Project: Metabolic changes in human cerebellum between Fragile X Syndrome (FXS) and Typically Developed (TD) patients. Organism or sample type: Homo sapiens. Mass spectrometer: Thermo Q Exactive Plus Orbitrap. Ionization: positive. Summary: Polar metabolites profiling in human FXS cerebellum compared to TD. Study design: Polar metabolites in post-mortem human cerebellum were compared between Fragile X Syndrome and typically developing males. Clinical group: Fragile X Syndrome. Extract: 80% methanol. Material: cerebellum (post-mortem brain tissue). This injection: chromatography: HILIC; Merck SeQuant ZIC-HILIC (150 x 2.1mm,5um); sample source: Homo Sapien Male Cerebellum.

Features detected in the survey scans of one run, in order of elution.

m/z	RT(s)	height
83.050	708	1.9e4
755.051	709	8.3e4
855.863	709	3.6e4
219.175	709	2.4e4
230.175	711	2.8e4
418.379	711	2.7e4
247.897	711	2.4e4
208.133	711	2.2e4
184.133	712	1.9e4
755.140	714	6.9e4
139.087	714	3.0e4
147.065	714	3.0e4
692.045	714	2.8e4
202.144	714	2.6e4
74.095	715	5.4e4
755.233	715	5.0e4
180.902	715	2.8e4
98.985	715	2.5e4
100.040	715	2.3e4
120.066	715	2.1e4
156.984	715	1.7e4
830.353	717	5.2e4
114.105	717	2.5e4
212.128	717	2.3e4
258.911	717	2.2e4
174.149	717	2.2e4
155.047	717	1.9e4
201.976	718	5.2e4
128.144	718	2.0e4
180.138	719	2.5e4
166.065	719	2.3e4
712.221	719	1.9e4
123.080	721	2.4e4
307.949	722	3.2e4
181.122	722	2.8e4
754.777	722	2.7e4
114.055	722	2.1e4
187.097	722	2.0e4
796.538	722	1.8e4
173.165	724	2.1e4
